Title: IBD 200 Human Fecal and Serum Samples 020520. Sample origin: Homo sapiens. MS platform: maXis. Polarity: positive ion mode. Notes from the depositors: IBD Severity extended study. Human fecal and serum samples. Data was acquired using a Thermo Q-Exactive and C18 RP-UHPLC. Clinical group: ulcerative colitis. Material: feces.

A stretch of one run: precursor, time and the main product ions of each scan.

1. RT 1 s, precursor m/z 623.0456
m/z        Int.
=====================
558.016    30
541.008    13
540.006    100
477.990    38
475.994    19
457.985    7
455.986    20
415.972    10
413.979    12
393.970    17
353.955    4
351.959    6
331.953    7
289.942    6
269.938    4

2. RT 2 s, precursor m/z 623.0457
m/z        Int.
=====================
559.023    4
558.015    31
541.009    10
540.007    100
477.988    34
475.993    16
455.988    16
415.972    11
413.976    13
395.963    5
393.971    17
353.957    4
351.960    7
331.953    7
291.937    4
289.945    5

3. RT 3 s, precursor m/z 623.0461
m/z        Int.
=====================
558.017    37
541.007    13
540.007    100
478.987    5
477.989    34
475.993    18
457.984    5
455.989    21
415.972    13
413.975    11
393.969    14
351.957    5
331.954    10
289.946    5

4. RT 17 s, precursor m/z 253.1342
m/z        Int.
=====================
111.074    4
110.070    100
93.044     19
83.060     21
72.080     4

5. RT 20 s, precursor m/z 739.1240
m/z        Int.
=====================
623.033    12
622.029    100
119.088    4
118.085    69
101.059    13
100.073    5

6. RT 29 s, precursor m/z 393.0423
m/z        Int.
=====================
275.008    5
256.997    3
193.000    9
175.993    3
174.991    46
157.982    2
156.979    100
138.969    20
110.974    8

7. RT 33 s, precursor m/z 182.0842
m/z        Int.
=====================
136.074    7
135.068    1
123.043    9
120.055    2
119.048    15
118.064    3
117.055    3
109.063    2
108.052    1
107.048    28
105.044    11
103.053    1
96.051     2
95.048     28
94.040     3
92.056     8
91.053     100
79.053     1
78.041     2
77.038     24
65.038     9

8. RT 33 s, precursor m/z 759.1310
m/z        Int.
=====================
624.033    3
623.032    15
622.029    100
139.094    2
138.090    22
122.067    3
121.063    37

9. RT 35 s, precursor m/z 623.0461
m/z        Int.
=====================
558.016    28
541.008    10
540.005    100
477.989    31
475.994    19
455.986    16
415.972    7
413.976    8
393.971    18
353.956    5
351.962    6
331.953    6

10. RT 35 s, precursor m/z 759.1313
m/z        Int.
=====================
624.031    2
623.032    15
622.028    100
540.004    1
139.093    2
138.090    21
122.067    3
121.063    36

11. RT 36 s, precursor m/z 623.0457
m/z        Int.
=====================
558.016    34
541.010    10
540.005    100
477.989    33
475.993    19
457.982    6
455.988    19
415.971    12
413.978    11
393.971    17
391.977    5
351.960    7
331.953    7
289.942    5

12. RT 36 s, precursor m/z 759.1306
m/z        Int.
=====================
624.037    2
623.032    19
622.029    100
139.090    2
138.090    18
122.067    6
121.063    43

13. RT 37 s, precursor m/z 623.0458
m/z        Int.
=====================
558.017    27
541.008    11
540.005    100
477.989    33
475.995    19
457.983    5
455.986    15
415.972    11
413.977    11
393.970    14
351.960    5
331.954    6
289.943    4

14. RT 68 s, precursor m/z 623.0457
m/z        Int.
=====================
559.023    5
558.017    33
541.009    11
540.007    100
477.991    38
475.994    20
457.984    7
455.987    17
415.973    15
413.978    12
393.969    19
351.959    8
331.954    7

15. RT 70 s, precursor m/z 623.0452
m/z        Int.
=====================
559.018    6
558.018    31
541.008    10
540.006    100
477.988    37
475.995    18
457.982    5
455.986    19
415.972    17
413.977    10
393.971    21
373.960    5
353.956    5
351.959    8
331.951    7
289.940    5

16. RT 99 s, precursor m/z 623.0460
m/z        Int.
=====================
559.024    5
558.015    28
541.010    10
540.006    100
477.989    33
475.993    19
457.984    5
455.987    13
415.974    13
413.977    8
393.969    17
351.959    7
331.954    10
269.934    4

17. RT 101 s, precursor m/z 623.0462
m/z        Int.
=====================
559.016    5
558.017    37
541.008    10
540.005    100
478.988    4
477.989    40
475.992    24
457.983    5
455.989    20
415.974    12
413.976    16
395.966    4
393.969    22
353.954    7
351.961    7
331.955    8
289.942    7
269.935    5

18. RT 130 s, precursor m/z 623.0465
m/z        Int.
=====================
559.023    4
558.018    35
541.005    10
540.007    100
477.990    39
475.993    20
455.986    15
416.958    5
415.973    11
413.975    12
393.971    20
351.958    5
331.953    7
289.942    4
269.934    5

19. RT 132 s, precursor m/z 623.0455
m/z        Int.
=====================
559.018    5
558.017    30
541.010    13
540.005    100
477.988    42
475.993    17
457.985    6
455.987    14
415.972    13
413.978    15
395.966    5
393.969    16
351.956    5
331.955    9
289.942    6

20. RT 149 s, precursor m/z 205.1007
m/z        Int.
=====================
188.068    1
170.059    8
159.091    3
158.082    1
155.059    4
147.060    1
146.059    24
145.081    1
144.078    15
144.044    1
143.072    51
142.064    21
140.049    1
132.080    20
131.069    3
130.064    24
128.048    2
127.053    3
119.067    6
118.064    100
117.056    37
116.057    7
115.053    49
105.070    2
103.053    2
92.058     2
91.053     30
77.038     1

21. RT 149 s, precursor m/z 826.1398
m/z        Int.
=====================
624.025    3
623.034    16
622.028    100
621.934    2
206.098    2
205.096    26
189.074    5
188.070    22
146.059    2

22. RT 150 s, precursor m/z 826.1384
m/z        Int.
=====================
644.010    4
624.033    7
623.026    12
622.027    100
507.086    2
437.054    3
206.100    4
205.096    28
189.071    5
188.071    24
159.092    3

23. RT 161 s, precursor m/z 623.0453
m/z        Int.
=====================
558.016    28
541.013    9
540.006    100
477.989    37
475.994    18
457.983    5
455.986    21
415.972    12
413.976    6
393.971    15
351.961    6
331.954    10
289.942    5

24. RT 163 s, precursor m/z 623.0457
m/z        Int.
=====================
559.017    4
558.015    31
541.010    12
540.005    100
478.980    4
477.989    37
475.995    17
457.979    7
455.986    18
415.973    12
413.973    11
393.972    17
351.960    7
331.952    7

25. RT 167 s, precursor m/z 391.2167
m/z        Int.
=====================
356.185    8
355.186    19
308.172    5
307.165    32
281.119    4
258.124    4
242.102    5
231.145    12
230.139    100
213.133    5
212.126    23
210.111    4
197.133    3
194.115    9
194.086    4
171.120    4
170.117    5
170.079    12
169.106    4
164.104    11
161.078    4
156.106    4
138.053    6
128.105    8
116.069    9
114.053    4
98.095     9
98.057     5
96.042     5
86.094     9
84.083     5
81.032     6
72.080     4

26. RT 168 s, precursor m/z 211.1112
m/z        Int.
=====================
176.977    5
153.036    5
152.030    6
148.076    17
124.048    5
123.079    8
122.096    12
122.023    100
120.078    17
120.043    6
120.009    8
118.065    9
117.059    10
108.044    10
94.065     6
94.027     13
84.958     19
80.050     16
77.037     7
72.081     10
66.033     9

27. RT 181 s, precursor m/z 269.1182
m/z        Int.
=====================
205.096    6
178.085    47
161.104    7
160.075    26
146.058    8
135.098    12
134.094    100
133.088    11
118.065    5
117.069    12
110.071    5
106.061    8
93.067     5
80.048     11

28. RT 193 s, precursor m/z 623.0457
m/z        Int.
=====================
558.017    30
541.010    13
540.005    100
477.990    29
475.994    16
457.986    6
455.988    14
415.972    8
413.975    11
395.966    5
393.970    13
331.955    8

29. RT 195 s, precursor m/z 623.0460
m/z        Int.
=====================
558.014    35
541.008    11
540.005    100
478.990    5
477.990    33
476.995    5
475.993    16
457.983    6
455.987    16
415.972    11
413.978    9
393.970    24
351.959    5
331.953    8

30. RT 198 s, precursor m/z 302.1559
m/z        Int.
=====================
170.059    21
161.100    4
160.096    12
159.090    100
144.080    13
143.062    4
142.066    20
133.084    16
132.079    55
131.067    6
130.064    45
125.070    12
117.058    9
115.053    6
115.003    5
114.054    9
97.063     5
70.064     13

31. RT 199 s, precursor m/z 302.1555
m/z        Int.
=====================
172.078    7
170.059    13
160.096    6
159.090    100
144.080    15
143.115    5
142.063    22
133.083    10
132.079    88
130.065    27
125.068    7
117.056    6
116.068    11
114.053    7
91.051     5
84.080     7
70.064     9

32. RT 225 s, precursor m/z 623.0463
m/z        Int.
=====================
558.019    34
541.009    8
540.006    100
478.982    5
477.989    41
475.996    18
457.979    4
455.986    19
415.975    12
413.978    13
393.971    19
351.958    6
331.954    9
289.945    6
269.936    4

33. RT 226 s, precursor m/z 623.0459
m/z        Int.
=====================
558.016    33
541.008    12
540.007    100
477.989    43
475.994    22
457.985    5
455.985    24
415.973    11
413.977    12
393.972    16
351.959    5
331.953    9
125.989    5

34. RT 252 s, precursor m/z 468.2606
m/z        Int.
=====================
345.175    22
344.173    100
343.170    12
293.149    5
286.165    12
285.161    32

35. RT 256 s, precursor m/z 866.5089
m/z        Int.
=====================
679.101    100

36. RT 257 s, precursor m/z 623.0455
m/z        Int.
=====================
559.017    5
558.015    31
541.009    12
540.007    100
477.988    36
475.995    20
457.984    5
455.986    13
415.972    16
413.976    9
393.969    20
351.957    5
331.953    8
291.939    4
289.943    6
269.934    5

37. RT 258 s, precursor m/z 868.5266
m/z        Int.
=====================
866.489    100
866.397    11
644.018    20
440.200    11

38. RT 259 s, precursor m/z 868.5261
m/z        Int.
=====================
868.507    100
868.365    1

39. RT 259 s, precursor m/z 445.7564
m/z        Int.
=====================
399.345    24
398.341    100
129.053    15
85.025     12

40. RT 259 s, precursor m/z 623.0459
m/z        Int.
=====================
558.015    34
541.009    13
540.005    100
478.989    6
477.989    40
475.991    23
457.985    8
455.988    14
416.962    5
415.973    11
413.976    14
393.970    14
351.960    5
331.957    8
289.943    6
